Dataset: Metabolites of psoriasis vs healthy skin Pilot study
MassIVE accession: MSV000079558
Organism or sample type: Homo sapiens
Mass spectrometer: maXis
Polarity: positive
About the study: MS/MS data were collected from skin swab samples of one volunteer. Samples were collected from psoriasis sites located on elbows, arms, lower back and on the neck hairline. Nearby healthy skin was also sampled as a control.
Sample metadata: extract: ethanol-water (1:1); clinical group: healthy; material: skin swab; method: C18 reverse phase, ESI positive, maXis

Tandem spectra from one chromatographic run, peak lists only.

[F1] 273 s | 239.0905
125.047 455
133.089 432
163.074 515
183.072 567
192.878 164
195.029 403
239.091 999

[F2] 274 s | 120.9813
84.957 999
88.019 537
102.122 283
102.975 556

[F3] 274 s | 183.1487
116.987 260
140.062 440
141.959 543
147.960 322
156.139 858
157.150 440
159.970 873
161.084 126
165.088 354
167.107 574
177.982 598
183.147 999

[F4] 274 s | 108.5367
87.006 229
92.640 124
97.511 274
98.512 999

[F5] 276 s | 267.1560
120.067 548
139.113 242
146.102 725
148.081 661
149.126 789
208.144 999
215.026 838
223.105 773
231.058 773
238.156 757
249.118 564
249.199 870
249.228 854
250.110 548

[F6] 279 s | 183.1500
80.945 369
84.959 221
97.971 409
113.960 101
114.015 40
114.956 168
125.032 349
141.953 141
141.970 221
156.136 999
157.036 87
157.140 429
159.965 355
160.966 329
162.007 342
165.083 342
183.147 738

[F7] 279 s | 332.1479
105.032 289
122.066 318
132.905 29
149.061 999
149.090 191
150.065 323
191.154 103
193.119 176
205.158 274
239.136 147
248.924 206
266.924 171
277.137 348
313.238 235

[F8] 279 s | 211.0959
109.102 339
123.081 466
134.008 432
137.090 491
149.057 999
162.009 347
170.961 262
171.104 330
195.122 517
197.134 517
211.099 508

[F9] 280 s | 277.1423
122.029 858
153.917 658
159.000 71
175.045 611
177.020 353
179.081 681
192.782 388
205.098 400
217.095 858
219.106 705
233.137 740
234.148 505
238.119 458
240.916 623
241.141 470
277.139 999

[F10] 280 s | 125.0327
89.025 622
125.035 999

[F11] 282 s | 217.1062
162.009 361
173.080 323
192.986 207
199.089 377
217.108 999

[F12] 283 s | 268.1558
82.943 623
107.087 826
121.104 898
132.990 550
143.097 797
146.078 565
149.060 999
163.109 217
167.145 913
177.049 579
178.060 521
186.923 710
194.860 319
213.077 753
227.006 623
242.910 550
245.968 348
251.155 637

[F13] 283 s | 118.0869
75.861 87
90.945 297
109.526 243
118.087 999

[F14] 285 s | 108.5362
89.372 220
96.005 292
97.513 528
98.015 333
98.512 999
98.651 149
101.286 200
101.326 123

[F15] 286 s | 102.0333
79.018 621
88.024 566
90.528 378
99.528 999

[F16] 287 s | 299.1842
95.016 132
97.062 143
125.029 135
142.076 162
203.073 103
206.055 154
239.096 111
252.098 127
257.247 86
289.974 146
295.050 67
296.705 70
299.184 999

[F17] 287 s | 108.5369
89.508 260
90.526 363
96.011 363
97.511 45
98.511 999
102.155 139
105.146 112
106.217 85

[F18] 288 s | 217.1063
145.118 293
147.987 586
159.971 456
171.101 370
173.080 405
195.024 508
200.140 413
200.973 456
217.103 999

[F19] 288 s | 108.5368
77.998 435
97.027 428
97.519 514
98.515 999
99.514 471
99.527 421

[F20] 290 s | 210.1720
82.063 836
100.100 673
105.032 136
122.027 449
138.127 761
139.031 374
139.052 54
149.060 999
151.977 462
175.097 360
188.000 265
191.137 265

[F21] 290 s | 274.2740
82.024 262
125.060 393
159.022 317
185.848 41
217.103 303
227.057 441
243.062 310
249.928 351
256.253 386
258.070 145
267.174 365
274.276 999

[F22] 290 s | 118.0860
84.082 163
91.053 185
118.087 999

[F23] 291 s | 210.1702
83.037 484
100.099 999
112.952 389
138.126 896
149.060 833
150.064 444
151.985 396
153.089 262
155.076 468
165.136 333
166.093 333
177.057 404
192.136 301
196.136 484
199.064 190

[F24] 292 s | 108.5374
87.942 294
90.945 361
96.013 395
98.495 789
98.511 999
98.676 227
99.171 277
102.444 160

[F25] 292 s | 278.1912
86.070 522
117.067 403
149.029 467
155.086 412
191.085 376
193.096 367
218.109 302
219.044 321
220.934 403
233.093 440
233.120 495
233.132 367
233.140 706
258.837 330
262.145 504
278.187 999

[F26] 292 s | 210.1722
93.071 236
100.099 999
105.037 149
106.036 221
123.087 233
134.065 168
138.130 76
149.060 206
151.013 236
151.972 217
158.076 195
165.136 172
169.053 221
170.942 103
175.094 160
191.141 225
191.822 252
192.928 122
195.123 217

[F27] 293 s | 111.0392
74.973 476
79.018 531
87.005 562
88.022 445
90.945 375
91.025 609
92.000 273
97.099 203
99.014 999
106.036 421

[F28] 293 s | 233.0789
205.055 392
211.010 220
214.018 315
217.106 280
219.924 36
225.057 280
233.078 999

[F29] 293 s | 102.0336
88.025 999
97.029 321
97.048 430
100.038 311

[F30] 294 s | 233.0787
111.046 453
119.002 147
200.253 113
210.950 227
217.112 248
233.079 999

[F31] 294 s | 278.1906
141.000 327
149.068 173
152.112 288
163.025 263
169.078 301
179.124 410
191.088 256
192.098 250
203.087 346
212.996 423
216.925 352
220.931 205
222.085 448
233.133 218
238.033 461
243.049 352
262.219 237
278.187 999

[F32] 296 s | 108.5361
87.002 999
89.966 419
95.993 391
98.012 702

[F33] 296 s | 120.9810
79.019 752
84.964 728
88.025 691
91.912 592
97.031 752
101.078 382
102.024 999

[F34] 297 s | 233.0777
87.931 28
125.089 232
142.103 289
154.060 303
171.098 223
189.041 256
216.062 175
217.103 294
218.118 227
233.079 999

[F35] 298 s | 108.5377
98.513 999
99.192 74

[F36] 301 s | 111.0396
87.001 870
88.022 870
96.011 454
97.028 484
99.011 999
109.042 545
111.040 469

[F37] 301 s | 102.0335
79.017 460
88.024 999
97.030 662

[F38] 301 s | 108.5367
97.515 132
98.513 999
98.708 62
105.495 51

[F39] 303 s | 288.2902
88.075 177
153.959 203
159.158 116
164.924 123
204.029 221
215.055 199
215.078 127
231.070 80
241.119 105
245.149 210
248.005 166
248.817 195
249.313 72
267.051 134
271.094 170
288.287 999

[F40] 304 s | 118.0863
95.686 254
118.086 999

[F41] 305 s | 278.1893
99.115 416
100.115 268
117.073 389
133.070 449
155.081 329
177.017 101
192.062 396
194.949 510
215.084 335
220.934 396
253.087 322
278.188 999

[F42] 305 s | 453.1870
119.091 198
161.034 151
264.872 84
266.931 92
337.102 99
362.667 176
366.793 162
373.237 132
377.087 110
398.924 62
406.985 169
418.177 136
419.198 140
448.220 103
453.188 999

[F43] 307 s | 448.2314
102.098 69
105.070 63
111.045 60
129.051 46
133.065 999
133.821 44
134.070 164
147.062 45
151.077 63
226.048 58
237.105 67
261.121 69
279.121 139
280.127 60
281.086 75
293.063 46
297.134 696
297.176 60
297.197 49
298.136 125
311.258 57
316.103 50
317.114 69
338.129 52
348.713 46
382.138 66
431.060 46
431.204 48

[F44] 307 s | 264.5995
98.977 222
112.989 477
133.067 999
134.067 392
135.087 261
143.021 503
144.958 287
155.002 229
173.135 392
188.983 359
203.076 157
207.107 372
208.135 235
218.012 470
218.994 183
230.871 242
237.010 215
239.040 261
241.048 353
244.086 385
245.065 340
246.077 379
253.091 477
263.025 340
263.079 398

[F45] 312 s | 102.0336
79.020 660
88.023 999
91.028 210
97.013 886
97.032 967
99.859 596

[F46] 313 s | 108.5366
96.013 561
97.032 135
98.014 954
99.018 999
99.129 191
105.015 595

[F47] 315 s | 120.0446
84.960 999
96.011 488
102.974 480
106.972 88
109.034 647

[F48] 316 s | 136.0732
107.083 307
116.000 307
124.033 378
136.076 999

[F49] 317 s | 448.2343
121.100 251
133.065 999
134.070 163
134.909 99
148.975 228
149.024 186
151.073 243
203.070 133
232.927 220
278.111 216
279.113 122
280.127 182
295.119 122
297.131 570
297.182 198
298.134 228
311.346 87
314.208 228
314.878 137
331.122 118
376.223 224
377.258 68
387.066 148
387.207 198
389.173 198
420.727 148

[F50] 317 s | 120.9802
79.015 620
88.024 999
102.030 678
102.966 494
109.032 655
111.038 666
120.981 161

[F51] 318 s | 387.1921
99.044 199
109.104 212
164.932 238
175.015 177
188.230 225
197.972 234
204.157 208
227.051 177
231.083 225
235.906 294
274.108 186
275.063 242
315.781 177
324.900 199
326.935 199
330.738 151
331.131 917
331.187 255
331.762 164
332.132 311
344.981 156
347.193 143
357.086 156
364.198 169
368.952 251
385.261 169
385.293 156
387.191 999
